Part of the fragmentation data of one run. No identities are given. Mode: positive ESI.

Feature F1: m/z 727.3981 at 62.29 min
{"mz": [333.3363, 335.3524, 340.0681, 341.1232, 342.1595, 351.3023, 352.4238, 353.4355, 709.6988, 710.4326], "i": [41, 30, 33, 14, 22, 100, 55, 80, 36, 90]}

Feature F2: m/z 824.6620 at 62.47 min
{"mz": [183.9903, 683.6689, 764.8398, 765.6566], "i": [31, 100, 5, 13]}

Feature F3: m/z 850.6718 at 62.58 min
{"mz": [124.9997, 184.0734, 185.0768, 850.6730], "i": [1, 40, 1, 100]}

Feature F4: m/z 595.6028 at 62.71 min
{"mz": [310.3636, 311.3130, 312.2948, 327.3553, 328.3445, 329.3460, 576.6831, 577.6770], "i": [100, 40, 6, 20, 29, 9, 9, 9]}

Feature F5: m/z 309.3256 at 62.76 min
{"mz": [309.1867, 309.2527, 309.2692, 309.3264], "i": [1, 1, 1, 100]}

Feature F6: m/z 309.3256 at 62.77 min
{"mz": [119.0185, 169.1975, 183.1496, 227.1828, 249.1608, 267.1009, 273.2389, 291.3461, 292.2707, 299.0309], "i": [14, 20, 9, 8, 23, 15, 9, 100, 37, 9]}

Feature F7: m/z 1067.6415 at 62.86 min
{"mz": [787.3309, 843.3929, 899.4553, 955.5178, 1011.5806], "i": [14, 75, 93, 100, 21]}

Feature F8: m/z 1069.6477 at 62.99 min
{"mz": [788.3351, 789.3379, 843.3973, 844.3958, 845.3988, 900.4585, 901.4615, 956.5215, 957.5248, 1013.5856], "i": [7, 8, 6, 36, 60, 35, 86, 30, 100, 24]}

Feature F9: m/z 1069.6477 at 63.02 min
{"mz": [956.6901, 957.6611, 1012.8192, 1013.7110, 1014.4360], "i": [6, 22, 19, 100, 4]}

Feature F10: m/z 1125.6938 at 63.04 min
{"mz": [521.3966, 549.4360, 652.8417, 788.5721, 1011.8180, 1063.8859, 1065.5486, 1067.7034, 1107.1145, 1108.1235], "i": [46, 48, 27, 30, 30, 28, 41, 84, 100, 77]}

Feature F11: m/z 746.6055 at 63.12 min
{"mz": [184.0241, 184.8298, 605.6592, 703.6880, 728.7959], "i": [100, 2, 34, 4, 4]}

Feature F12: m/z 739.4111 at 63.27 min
{"mz": [340.0023, 347.3618, 365.3539, 592.6685, 614.7128, 618.7644, 619.7336, 640.6562, 721.8042, 722.4329], "i": [23, 32, 100, 10, 8, 9, 6, 11, 9, 31]}

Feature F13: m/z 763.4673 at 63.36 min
{"mz": [184.0010, 322.0075, 389.4243, 407.4320, 621.7225, 622.6472, 639.5887, 665.6175, 745.8682, 746.4810], "i": [17, 24, 43, 100, 8, 3, 3, 3, 7, 18]}

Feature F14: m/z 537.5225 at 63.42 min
{"mz": [225.2248, 281.2227, 282.1650, 297.2035, 299.2743, 323.3277, 379.4308, 407.4880, 519.5747, 520.2513], "i": [26, 92, 20, 22, 17, 18, 47, 37, 100, 51]}

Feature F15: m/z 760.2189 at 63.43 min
{"mz": [149.0447, 184.0732, 221.0842, 281.0511, 282.0515, 283.0482, 299.0618, 341.0176, 343.0153, 417.0352], "i": [54, 100, 37, 71, 29, 31, 41, 37, 30, 30]}

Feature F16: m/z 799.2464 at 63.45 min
{"mz": [183.9711, 185.0933, 657.7427, 658.8041, 738.5841, 739.5739, 740.6132, 755.6153, 780.7380, 781.8039], "i": [74, 5, 7, 6, 21, 100, 26, 4, 15, 18]}

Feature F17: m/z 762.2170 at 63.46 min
{"mz": [149.0447, 184.0732, 185.0768, 221.0840, 281.0511, 282.0514, 283.0484, 301.0589, 343.0153, 417.0348], "i": [15, 100, 14, 10, 16, 11, 19, 10, 15, 11]}

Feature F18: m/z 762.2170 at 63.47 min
{"mz": [184.0137, 281.0502, 282.0135, 283.0236, 431.1176, 433.1042, 505.1788, 506.1832, 507.1779, 620.6832], "i": [84, 51, 39, 73, 49, 32, 81, 50, 68, 100]}

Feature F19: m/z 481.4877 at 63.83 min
{"mz": [388.4524, 390.4539, 405.4902, 406.4559, 407.4689, 408.4818, 426.4774, 427.3826], "i": [4, 3, 3, 16, 3, 3, 100, 16]}

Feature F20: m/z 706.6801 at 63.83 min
{"mz": [124.9997, 184.0732, 185.0768, 327.0779, 328.0815, 453.2183, 454.2223, 579.3588, 580.3624], "i": [2, 100, 3, 16, 10, 30, 43, 17, 72]}

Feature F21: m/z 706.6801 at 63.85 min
{"mz": [183.9630, 453.2454, 454.2449, 579.4205, 580.4154, 581.3873, 630.5599, 648.8207, 688.6246, 689.7188], "i": [13, 5, 6, 23, 100, 12, 4, 5, 14, 4]}

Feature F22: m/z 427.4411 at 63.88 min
{"mz": [272.2454, 286.2535, 287.2555, 300.3124, 301.3027, 314.3253, 315.3025, 328.3369, 329.3392, 343.3755], "i": [81, 80, 77, 72, 71, 73, 100, 70, 95, 82]}

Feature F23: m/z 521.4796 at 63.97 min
{"mz": [270.2984, 431.4693, 437.4437, 461.4931, 463.4682, 465.4249, 479.5804, 485.5003, 503.4402, 504.5894], "i": [20, 10, 6, 8, 33, 6, 8, 14, 100, 43]}

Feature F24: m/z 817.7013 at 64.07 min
{"mz": [184.0274, 184.9986, 185.9979, 757.7655, 758.6780, 799.7401], "i": [100, 27, 7, 3, 3, 23]}

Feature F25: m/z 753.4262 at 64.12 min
{"mz": [340.0098, 361.3597, 378.4030, 379.3831, 736.2389], "i": [21, 30, 3, 100, 32]}

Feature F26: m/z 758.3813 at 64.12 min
{"mz": [184.0731, 281.0511, 339.2892, 341.0183, 364.2604, 367.3201, 392.2921, 395.3507, 420.3230, 758.3829], "i": [100, 8, 78, 7, 5, 63, 7, 40, 13, 60]}

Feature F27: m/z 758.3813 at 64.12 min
{"mz": [184.0321, 281.1230, 339.4027, 364.3472, 367.4385, 392.3892, 395.4764, 420.3628, 503.1403, 740.7446], "i": [17, 17, 17, 46, 21, 73, 16, 100, 15, 39]}

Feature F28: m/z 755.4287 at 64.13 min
{"mz": [340.0886, 342.0600, 361.3934, 363.3802, 379.3481, 380.3667, 381.3568, 736.7712, 737.8917, 738.5430], "i": [13, 18, 40, 26, 100, 52, 73, 13, 30, 38]}

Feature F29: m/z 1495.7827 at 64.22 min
{"mz": [601.5711, 870.4589, 897.4734, 899.6458, 1254.1743, 1333.7156, 1363.5675, 1382.4683, 1435.0800, 1453.1440], "i": [43, 43, 42, 64, 41, 38, 43, 49, 100, 61]}

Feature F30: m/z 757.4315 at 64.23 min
{"mz": [343.0989, 362.4305, 379.3823, 380.4218, 381.4666, 672.7406, 697.6971, 738.9578, 739.9008, 740.5069], "i": [35, 52, 34, 84, 100, 26, 52, 46, 57, 25]}

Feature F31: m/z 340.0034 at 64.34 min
{"mz": [149.0614, 196.1696, 219.0160, 248.1311, 263.1052, 265.2351, 276.0885, 280.2040, 322.3434, 323.2911], "i": [16, 13, 19, 15, 28, 52, 57, 23, 100, 35]}

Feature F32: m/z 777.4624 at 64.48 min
{"mz": [124.9999, 184.0733, 185.0768, 186.0777, 371.0467], "i": [2, 100, 9, 3, 50]}

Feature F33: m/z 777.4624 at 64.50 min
{"mz": [183.9879, 185.0375, 186.0751, 371.0684, 592.7090, 636.7142, 652.7162, 653.7628, 758.8773, 759.8044], "i": [52, 7, 3, 100, 3, 2, 4, 4, 4, 4]}

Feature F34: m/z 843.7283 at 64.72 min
{"mz": [184.0011, 184.8758, 702.8223, 783.7695, 784.7040, 825.1220, 825.9073], "i": [100, 3, 3, 6, 5, 2, 15]}

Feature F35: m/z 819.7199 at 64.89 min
{"mz": [183.9928, 185.0116, 185.9982, 634.6981, 745.8436, 759.9202, 760.6891, 801.7780], "i": [100, 31, 10, 9, 2, 8, 5, 15]}

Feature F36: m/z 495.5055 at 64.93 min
{"mz": [402.4878, 403.4816, 420.5026, 421.4718, 423.5074, 439.3313, 440.5133, 441.5253, 477.3246, 478.6714], "i": [4, 4, 17, 15, 3, 43, 100, 77, 3, 12]}

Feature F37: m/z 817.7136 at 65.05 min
{"mz": [183.9833, 184.9879, 677.7079, 759.6927, 800.8025], "i": [100, 14, 2, 3, 11]}

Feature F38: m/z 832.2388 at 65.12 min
{"mz": [149.0447, 184.0732, 221.0843, 281.0510, 285.0096, 299.0616, 341.0175, 355.0699, 359.0285, 415.0366], "i": [33, 21, 53, 52, 21, 33, 28, 100, 19, 23]}

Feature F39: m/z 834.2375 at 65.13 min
{"mz": [149.0447, 184.0730, 221.0842, 281.0511, 285.0098, 299.0613, 341.0172, 355.0699, 356.0706, 357.0672], "i": [50, 22, 67, 55, 22, 36, 26, 100, 44, 66]}

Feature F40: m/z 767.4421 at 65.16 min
{"mz": [339.9800, 375.4177, 393.4021, 620.6904, 642.6613, 707.5655, 708.6855, 748.7360, 749.9389, 750.6027], "i": [25, 43, 100, 13, 14, 21, 10, 6, 23, 18]}

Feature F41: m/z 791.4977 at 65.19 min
{"mz": [184.0366, 321.9966, 417.4897, 435.4521, 605.6768, 606.6467, 645.6746, 667.7178, 773.8658, 774.5582], "i": [10, 21, 53, 100, 5, 22, 6, 8, 10, 14]}

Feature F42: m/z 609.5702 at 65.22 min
{"mz": [137.0700, 138.0426, 151.0913, 249.2193, 250.2336, 267.2511, 268.2459, 269.3091, 590.7099, 591.7418], "i": [13, 6, 9, 20, 18, 100, 89, 8, 10, 7]}

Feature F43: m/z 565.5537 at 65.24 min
{"mz": [253.2197, 281.3275, 291.3044, 297.3544, 309.3186, 351.4013, 407.4728, 536.7737, 537.6784, 547.6212], "i": [37, 38, 36, 33, 100, 29, 45, 34, 25, 61]}

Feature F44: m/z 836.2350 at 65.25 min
{"mz": [355.1479, 356.1760, 357.0994, 358.1317, 448.4722, 474.4632, 776.6819, 777.7687, 792.7050, 793.7482], "i": [18, 21, 39, 13, 14, 13, 33, 43, 100, 33]}

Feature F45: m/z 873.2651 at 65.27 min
{"mz": [184.0507, 599.7180, 617.6063, 688.8036, 799.0145, 813.6030, 814.7065, 829.7644, 854.9010, 855.8506], "i": [21, 12, 19, 9, 9, 100, 48, 10, 45, 30]}

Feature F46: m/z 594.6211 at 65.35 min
{"mz": [95.0852, 109.1010, 239.2369, 254.2840, 267.2681, 295.2995, 300.3260, 323.3306, 328.3586, 576.6067], "i": [4, 4, 48, 4, 98, 100, 4, 51, 4, 9]}

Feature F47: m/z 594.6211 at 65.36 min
{"mz": [239.1982, 267.2256, 295.2831, 300.3024, 323.3468, 328.3500, 356.4175, 536.7347, 576.6730, 577.6215], "i": [35, 92, 100, 16, 65, 18, 10, 9, 28, 10]}

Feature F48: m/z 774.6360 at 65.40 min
{"mz": [183.9934, 221.0692, 295.0779, 369.1271, 371.1946, 633.7135, 731.7216, 755.8431, 756.8146, 757.5719], "i": [100, 3, 3, 4, 3, 8, 4, 5, 7, 3]}

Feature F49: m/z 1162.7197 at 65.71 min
{"mz": [555.7405, 556.5176, 572.4927, 573.5965, 580.4996, 589.7745, 1032.4639, 1103.1356, 1144.2024, 1145.1687], "i": [32, 44, 31, 26, 29, 26, 28, 97, 82, 100]}

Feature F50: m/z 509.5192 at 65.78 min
{"mz": [434.5263, 435.5210, 436.5273, 453.7773, 454.5521, 455.4582], "i": [19, 3, 3, 19, 100, 18]}

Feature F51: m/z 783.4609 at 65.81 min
{"mz": [339.9618, 389.4215, 390.4435, 391.4749, 407.4669, 408.4242, 409.4330, 723.5698, 724.6691, 766.0058], "i": [27, 46, 31, 38, 88, 74, 100, 72, 36, 48]}

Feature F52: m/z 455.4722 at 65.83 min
{"mz": [95.0853, 97.1012, 103.0753, 135.1175, 140.1152, 153.1279, 168.1430, 257.2483, 352.8726, 455.4739], "i": [9, 11, 15, 9, 11, 8, 8, 7, 7, 100]}

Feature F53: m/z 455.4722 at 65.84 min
{"mz": [272.2969, 286.2856, 300.2892, 314.3283, 315.3401, 328.3543, 342.3831, 343.3682, 357.3876, 371.4089], "i": [85, 90, 86, 76, 75, 91, 82, 89, 100, 93]}

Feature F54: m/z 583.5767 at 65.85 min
{"mz": [95.0849, 97.1012, 109.1010, 121.1016, 123.1173, 149.1319, 163.1485, 177.1649, 191.1791, 229.1590], "i": [50, 61, 64, 60, 55, 61, 81, 59, 49, 100]}

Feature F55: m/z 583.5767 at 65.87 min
{"mz": [229.1941, 244.1853, 469.5127, 511.6130, 523.5243, 525.4592, 527.5889, 547.6837, 565.5897, 566.6091], "i": [17, 33, 14, 14, 27, 19, 25, 17, 100, 75]}

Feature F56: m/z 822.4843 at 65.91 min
{"mz": [183.9590, 639.6414, 698.7911, 762.6860, 763.5978, 764.9222, 779.6573, 786.6865, 804.1590, 804.8556], "i": [54, 5, 6, 7, 100, 5, 15, 4, 8, 11]}

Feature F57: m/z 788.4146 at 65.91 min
{"mz": [184.0731, 226.8046, 230.0420, 352.1599, 385.8290, 410.9514, 441.4758, 491.2892, 532.4389, 788.4133], "i": [100, 5, 6, 6, 6, 5, 5, 6, 5, 19]}

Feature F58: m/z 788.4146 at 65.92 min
{"mz": [183.9573, 392.4256, 393.4367, 448.5458, 449.5248, 647.6740, 729.5236, 730.8956, 769.8980, 770.8082], "i": [100, 6, 11, 5, 5, 54, 5, 4, 14, 14]}

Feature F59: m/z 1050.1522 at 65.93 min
{"mz": [268.3000, 269.3033, 296.3312, 297.3346, 506.5660, 507.5693, 524.5764, 525.5797, 526.5828, 527.5861], "i": [13, 9, 13, 9, 4, 6, 55, 100, 49, 5]}

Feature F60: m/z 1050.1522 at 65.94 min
{"mz": [524.9269, 525.6354, 526.4567], "i": [92, 100, 32]}

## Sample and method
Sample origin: Homo sapiens
Acquired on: LTQ Orbitrap Velos
Preparation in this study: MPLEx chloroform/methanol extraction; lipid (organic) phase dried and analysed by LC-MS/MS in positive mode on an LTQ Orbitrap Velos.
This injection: method: lipidomics, positive mode; treatment: MERS-CoV delta4b mutant infection; material: Calu-3 2B4 cells; time: 18 hours
Dataset: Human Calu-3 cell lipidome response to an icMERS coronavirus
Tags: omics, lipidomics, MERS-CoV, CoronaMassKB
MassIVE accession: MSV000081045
